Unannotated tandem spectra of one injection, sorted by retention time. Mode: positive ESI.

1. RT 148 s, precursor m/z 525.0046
mz <- c(184.073, 506.359, 104.108, 125.000, 86.098, 341.304, 522.690, 258.110, 166.062, 447.285)
i <- c(1000, 360, 229, 92, 63, 62, 27, 26, 24, 23)

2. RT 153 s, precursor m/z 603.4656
mz <- c(321.209, 603.462, 339.226, 339.214, 437.191, 483.179, 543.294, 457.182)
i <- c(1000, 629, 212, 144, 123, 76, 76, 28)

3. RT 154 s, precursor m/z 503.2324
mz <- c(377.088, 321.027, 503.235, 147.020, 433.155, 443.236, 175.009, 433.137, 241.067, 338.973)
i <- c(1000, 853, 700, 272, 260, 210, 198, 156, 155, 46)

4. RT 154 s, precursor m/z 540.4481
mz <- c(540.445, 523.415, 480.198, 327.201, 505.082, 133.086, 177.114, 523.440, 184.075, 185.077, 327.217, 401.002, 400.984, 522.353, 281.054, 498.224, 497.210, 415.031, 89.060, 267.009, 480.276, 207.036, 329.290, 85.099, 329.306, 184.063, 285.281, 57.073)
i <- c(1000, 306, 247, 112, 109, 103, 101, 79, 71, 62, 44, 43, 42, 37, 36, 36, 36, 33, 30, 26, 24, 23, 20, 15, 15, 15, 14, 12)

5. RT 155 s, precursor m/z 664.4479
mz <- c(664.454, 184.072, 446.159, 219.171, 604.287, 542.251, 317.140, 524.373, 604.475, 464.180, 335.155, 602.262, 198.094, 662.303, 621.425, 400.989, 335.167, 331.166, 602.286, 219.191, 551.057)
i <- c(1000, 246, 119, 64, 50, 37, 35, 31, 30, 29, 29, 22, 19, 17, 17, 14, 12, 12, 11, 10, 5)

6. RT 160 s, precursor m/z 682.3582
mz <- c(682.361, 637.304, 581.241, 525.177, 659.290, 622.328, 651.810, 661.292, 622.350, 620.284, 680.178, 659.255, 579.350, 393.085)
i <- c(1000, 224, 162, 35, 32, 32, 25, 19, 12, 11, 8, 8, 8, 6)

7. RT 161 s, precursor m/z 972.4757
mz <- c(637.303, 654.329, 972.479, 581.242)
i <- c(1000, 263, 193, 144)

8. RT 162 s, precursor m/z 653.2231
mz <- c(637.305, 581.241, 581.224, 184.072, 525.184, 581.260)
i <- c(1000, 205, 123, 108, 52, 41)

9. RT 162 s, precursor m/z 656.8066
mz <- c(639.310, 583.248, 582.244, 527.183, 637.304, 526.182, 581.247, 638.308)
i <- c(1000, 370, 95, 85, 66, 44, 31, 29)

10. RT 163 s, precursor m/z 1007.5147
mz <- c(637.306, 724.408, 1007.525, 947.517, 581.243, 947.486, 654.324, 654.345, 755.271, 945.481, 724.364, 638.300, 88.114, 353.337, 371.243, 965.523, 695.361, 655.333, 737.262, 736.243, 393.086)
i <- c(1000, 588, 254, 185, 163, 123, 121, 102, 80, 80, 69, 50, 39, 37, 37, 37, 33, 32, 31, 23, 22)

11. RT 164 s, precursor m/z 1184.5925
mz <- c(531.273, 1184.591, 548.298, 637.303, 397.201, 411.181, 654.329, 119.087, 307.117)
i <- c(1000, 539, 119, 94, 59, 33, 28, 27, 21)

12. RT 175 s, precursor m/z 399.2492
mz <- c(338.963, 256.963, 299.160, 356.987, 101.099, 199.084, 310.304, 256.951, 287.108, 59.061, 57.074, 98.977)
i <- c(1000, 919, 640, 553, 420, 177, 147, 134, 71, 64, 63, 42)

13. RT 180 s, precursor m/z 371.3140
mz <- c(355.068, 266.998, 285.012, 73.048, 281.050, 265.020, 268.985, 250.969, 268.968, 88.113, 248.980, 59.062, 178.969, 371.319)
i <- c(1000, 571, 178, 156, 102, 87, 78, 72, 48, 45, 34, 27, 22, 21)

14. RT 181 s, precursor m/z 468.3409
mz <- c(468.344, 283.172, 109.102, 425.296)
i <- c(1000, 175, 43, 43)

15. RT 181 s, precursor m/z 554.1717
mz <- c(371.101, 355.070, 223.063, 281.051, 266.999, 554.174, 207.032, 537.146, 297.081, 299.061, 285.009, 225.042, 519.143, 341.017, 268.978, 445.118, 73.049, 429.087)
i <- c(1000, 861, 345, 269, 198, 164, 88, 83, 66, 62, 59, 50, 49, 41, 31, 30, 27, 22)

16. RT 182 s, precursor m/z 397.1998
mz <- c(256.963, 397.206, 119.085, 380.207, 149.028, 216.951, 150.028, 133.070, 294.946, 276.942, 263.126, 184.070, 337.197, 113.135, 113.072, 234.960, 274.977, 135.086, 362.168, 337.087)
i <- c(1000, 746, 601, 572, 430, 303, 288, 178, 151, 147, 143, 120, 108, 94, 94, 90, 85, 68, 56, 54)

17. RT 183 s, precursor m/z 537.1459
mz <- c(355.070, 371.099, 281.051, 223.063, 372.935, 266.998, 299.054, 207.036, 282.055, 223.073, 326.967, 297.076, 214.955, 481.161, 256.966, 73.048, 477.000, 445.122, 415.027, 285.005, 519.135, 403.199, 225.034, 355.095, 73.055, 416.022)
i <- c(1000, 992, 297, 267, 235, 234, 143, 139, 109, 100, 99, 95, 92, 86, 79, 72, 69, 66, 64, 56, 54, 47, 47, 37, 34, 32)

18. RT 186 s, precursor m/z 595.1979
mz <- c(595.199, 59.062, 472.941, 414.947, 432.963, 414.963, 534.997, 432.954, 256.971, 184.077)
i <- c(1000, 401, 200, 152, 137, 98, 61, 55, 42, 36)

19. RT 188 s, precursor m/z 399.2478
mz <- c(338.971, 256.966, 299.157, 299.172, 356.977, 199.069, 180.984)
i <- c(1000, 730, 630, 551, 516, 500, 123)

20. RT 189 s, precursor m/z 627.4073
mz <- c(219.173, 627.404, 424.189, 539.221)
i <- c(1000, 418, 36, 30)

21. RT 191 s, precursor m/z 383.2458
mz <- c(323.224, 341.234, 383.249, 359.246)
i <- c(1000, 310, 181, 29)

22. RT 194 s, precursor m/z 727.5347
mz <- c(667.516, 443.267, 309.208, 607.497, 323.226, 727.537, 383.247, 341.234, 327.220, 685.524, 625.508)
i <- c(1000, 207, 131, 115, 105, 98, 94, 68, 56, 38, 21)

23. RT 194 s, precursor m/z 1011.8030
mz <- c(667.515, 1011.807, 727.535, 685.527, 653.498, 309.209, 635.493, 383.245, 951.786)
i <- c(1000, 873, 146, 42, 40, 39, 26, 22, 20)

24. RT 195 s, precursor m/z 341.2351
mz <- c(323.223, 341.233, 223.102, 229.049)
i <- c(1000, 382, 34, 26)

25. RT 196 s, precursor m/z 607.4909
mz <- c(323.225, 607.491, 341.231, 219.171, 341.254, 547.254, 359.242, 217.107, 203.145, 527.432, 482.191)
i <- c(1000, 827, 279, 237, 133, 90, 73, 42, 27, 22, 21)

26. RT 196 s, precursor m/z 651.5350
mz <- c(651.534, 367.282, 184.071, 399.300, 510.376, 343.272, 86.099)
i <- c(1000, 630, 490, 278, 105, 64, 32)

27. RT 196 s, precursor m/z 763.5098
mz <- c(763.506, 727.539, 653.508, 309.210, 419.225, 635.489, 401.257, 383.237, 327.220, 383.257, 667.534, 727.504, 419.264, 475.294, 579.474, 727.573, 667.506, 705.465, 635.520, 437.229)
i <- c(1000, 534, 500, 215, 195, 187, 181, 97, 88, 87, 70, 48, 47, 45, 44, 43, 41, 36, 34, 29)

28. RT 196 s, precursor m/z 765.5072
mz <- c(765.510, 705.465, 727.535, 653.494, 481.212, 678.460, 635.493, 655.500, 653.523, 729.515, 421.231, 401.250, 723.453, 383.249, 729.559, 421.210, 184.074, 705.428, 705.509, 481.240, 327.219, 706.509, 309.208)
i <- c(1000, 685, 221, 176, 173, 122, 118, 105, 90, 87, 84, 82, 79, 69, 63, 60, 52, 47, 47, 38, 32, 31, 31)

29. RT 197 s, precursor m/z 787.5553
mz <- c(443.267, 787.555, 727.539, 309.209, 667.517, 327.220, 383.249, 653.507, 635.495, 401.263, 461.283, 607.510, 667.550)
i <- c(1000, 713, 304, 254, 237, 164, 155, 139, 118, 63, 62, 60, 39)

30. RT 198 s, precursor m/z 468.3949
mz <- c(468.398, 283.172, 149.032, 307.255, 133.083, 433.266, 325.258, 451.232, 127.113, 409.336, 239.150, 57.070)
i <- c(1000, 669, 209, 171, 169, 152, 132, 104, 83, 74, 38, 28)

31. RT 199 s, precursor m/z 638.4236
mz <- c(638.422, 59.063, 527.014, 543.039, 603.085, 464.996, 621.081, 463.996, 448.967, 526.010, 525.044, 197.080, 386.954, 545.029, 621.317, 135.063, 465.020, 447.961, 542.037, 466.962, 545.004, 544.016, 542.059, 404.941, 390.974, 466.977, 636.354, 578.105)
i <- c(1000, 268, 243, 170, 169, 138, 81, 56, 56, 43, 40, 39, 34, 26, 25, 23, 22, 21, 20, 19, 17, 17, 17, 15, 15, 13, 13, 12)

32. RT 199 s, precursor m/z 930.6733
mz <- c(930.674, 586.378, 351.304, 604.390, 552.398, 368.207)
i <- c(1000, 869, 714, 97, 35, 19)

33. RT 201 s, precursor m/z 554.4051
mz <- c(554.407, 371.101, 355.069, 184.076, 281.052, 536.391, 223.065, 267.001, 185.076, 341.022, 297.078, 269.975, 537.153, 299.060, 207.027, 186.077, 225.042, 445.096, 104.107, 536.412, 225.060, 73.048, 373.077, 519.156, 125.001, 105.112, 147.067, 371.076)
i <- c(1000, 385, 346, 213, 178, 164, 158, 109, 95, 69, 47, 41, 38, 36, 36, 34, 31, 26, 25, 19, 19, 18, 16, 14, 14, 13, 10, 8)

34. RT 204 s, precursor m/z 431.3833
mz <- c(371.205, 431.379, 343.015, 326.979, 244.188, 371.242, 73.055, 161.037, 370.973, 311.146, 88.116, 334.304, 151.095, 267.267, 264.991, 184.072, 371.234, 228.194, 147.114, 284.923, 59.059)
i <- c(1000, 826, 481, 438, 378, 333, 311, 307, 267, 244, 203, 190, 170, 170, 169, 164, 133, 105, 73, 58, 53)

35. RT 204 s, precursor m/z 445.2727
mz <- c(237.161, 280.985, 341.027, 296.989, 341.010, 235.147, 324.923, 172.943, 238.776, 237.172, 208.118, 207.112, 384.935, 349.239, 119.084, 260.993, 59.063, 254.942, 73.051, 59.072, 429.084, 409.263, 325.028, 191.137)
i <- c(1000, 611, 377, 352, 323, 213, 210, 202, 180, 157, 126, 126, 115, 109, 96, 94, 90, 82, 75, 67, 60, 59, 53, 40)

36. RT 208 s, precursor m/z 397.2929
mz <- c(397.290, 173.042, 380.223, 149.023, 256.965, 155.035, 250.081, 119.083, 150.025, 285.167, 216.951, 250.912, 234.958, 337.072, 337.236, 71.086, 217.035, 207.107, 338.973, 187.928, 323.222, 101.058, 251.186, 370.940, 352.984, 317.006, 174.937, 58.075)
i <- c(1000, 379, 300, 278, 182, 181, 99, 91, 91, 86, 82, 55, 53, 51, 51, 41, 41, 40, 38, 38, 37, 35, 33, 27, 26, 25, 18, 16)

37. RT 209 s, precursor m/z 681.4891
mz <- c(681.480, 535.141, 133.086, 184.069, 177.113, 621.285, 664.453, 607.255)
i <- c(1000, 81, 80, 63, 62, 58, 50, 48)

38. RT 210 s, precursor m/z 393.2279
mz <- c(150.027, 149.024, 151.028, 168.036, 169.037, 374.936, 263.159, 71.088, 281.163, 281.170, 167.043, 123.033, 65.047, 169.049, 57.072)
i <- c(1000, 993, 510, 144, 98, 93, 78, 61, 49, 49, 37, 32, 31, 25, 22)

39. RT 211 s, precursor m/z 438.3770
mz <- c(438.373, 239.148, 397.289, 421.352, 133.085, 257.964, 285.165, 256.966, 421.303, 415.294, 173.040, 415.318, 89.061, 393.286, 149.025, 177.116, 403.261, 125.094, 88.114, 173.045, 275.972, 153.057, 127.112, 195.112, 107.093, 184.070, 177.110, 167.036)
i <- c(1000, 912, 844, 618, 295, 220, 177, 144, 133, 132, 121, 118, 112, 107, 99, 72, 65, 60, 58, 57, 54, 54, 49, 45, 45, 44, 43, 42)

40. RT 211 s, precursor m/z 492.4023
mz <- c(102.128, 475.295, 492.402, 363.169, 419.231, 307.109, 251.049, 325.217, 100.118, 345.160)
i <- c(1000, 433, 427, 386, 276, 169, 87, 59, 35, 21)

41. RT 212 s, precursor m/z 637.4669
mz <- c(637.466, 526.016, 542.041, 628.950, 464.006, 447.968, 602.079, 581.239, 133.085, 385.957, 581.273, 446.952, 525.027, 353.191, 465.976, 403.966, 385.372, 482.022, 481.013, 384.955, 591.353, 576.192, 544.031, 177.112, 87.046, 462.986, 619.491, 89.067)
i <- c(1000, 442, 260, 223, 189, 134, 97, 85, 77, 69, 60, 54, 49, 46, 44, 39, 38, 35, 35, 32, 31, 31, 30, 30, 28, 25, 24, 23)

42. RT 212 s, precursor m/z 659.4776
mz <- c(659.482, 269.132, 650.977, 290.980, 269.209, 474.085, 89.063, 269.110, 599.267, 598.214, 413.259, 401.973, 237.161)
i <- c(1000, 85, 79, 40, 38, 34, 29, 25, 19, 19, 16, 16, 12)

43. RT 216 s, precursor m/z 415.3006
mz <- c(397.283, 119.087, 303.101, 256.960, 354.858, 303.072, 303.150, 171.005)
i <- c(1000, 927, 672, 619, 582, 403, 269, 101)

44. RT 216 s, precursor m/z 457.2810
mz <- c(397.291, 323.227, 457.280, 341.232, 173.040, 415.301, 285.167, 397.256, 416.282, 352.935, 337.245, 155.030, 346.932, 341.244, 336.971, 336.992, 285.192, 397.033, 374.929, 355.256, 343.240, 323.201, 274.940)
i <- c(1000, 610, 287, 233, 158, 152, 145, 100, 99, 76, 67, 60, 45, 45, 44, 44, 41, 36, 35, 34, 34, 33, 30)

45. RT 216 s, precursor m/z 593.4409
mz <- c(593.441, 584.921, 576.427, 458.788, 89.059, 177.113, 133.086, 558.411, 341.355, 184.073, 450.270, 221.135, 320.226, 385.367, 532.238, 461.009, 558.433, 533.164, 338.235, 335.120, 576.452, 471.182, 320.238, 86.094, 73.065)
i <- c(1000, 286, 126, 82, 51, 50, 47, 44, 37, 35, 32, 28, 27, 24, 23, 21, 18, 17, 14, 14, 10, 9, 9, 7, 6)

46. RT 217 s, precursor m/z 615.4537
mz <- c(615.452, 606.936, 555.239, 481.201, 580.097, 495.228, 397.282, 490.036, 476.001, 415.032, 598.093, 597.192, 133.094, 401.986, 606.960, 555.264, 529.227, 491.456, 177.105, 71.087, 208.039)
i <- c(1000, 283, 263, 161, 142, 137, 123, 78, 77, 72, 65, 65, 61, 53, 43, 42, 41, 39, 23, 15, 13)

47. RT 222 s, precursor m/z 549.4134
mz <- c(549.413, 489.254, 532.272, 540.897, 317.108, 335.119, 507.259, 133.086, 265.163, 547.338, 89.061, 177.112, 119.084, 273.114, 532.412, 204.974, 353.128, 291.126, 436.246, 377.136, 368.349, 221.141, 395.141, 120.092, 385.376, 178.995, 406.258, 222.988)
i <- c(1000, 433, 340, 335, 174, 169, 154, 84, 69, 60, 59, 58, 49, 49, 39, 37, 33, 32, 31, 29, 28, 26, 25, 25, 25, 23, 22, 22)

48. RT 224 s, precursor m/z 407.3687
mz <- c(407.364, 366.324, 389.362, 355.274, 263.253, 347.113)
i <- c(1000, 846, 263, 125, 54, 31)

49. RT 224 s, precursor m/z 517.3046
mz <- c(457.282, 323.225, 341.237, 397.265, 475.285, 415.272, 455.231, 359.243, 337.250)
i <- c(1000, 667, 312, 120, 102, 54, 35, 33, 26)

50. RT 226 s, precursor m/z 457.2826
mz <- c(323.224, 457.280, 397.267, 341.236, 415.299, 415.284, 367.253, 323.259, 401.212)
i <- c(1000, 853, 346, 313, 74, 55, 39, 33, 27)

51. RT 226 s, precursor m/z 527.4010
mz <- c(518.889, 421.283, 328.200, 177.111, 373.251, 136.067, 416.029, 341.349)
i <- c(1000, 964, 773, 227, 165, 149, 131, 79)

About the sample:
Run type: pooled QC
Project: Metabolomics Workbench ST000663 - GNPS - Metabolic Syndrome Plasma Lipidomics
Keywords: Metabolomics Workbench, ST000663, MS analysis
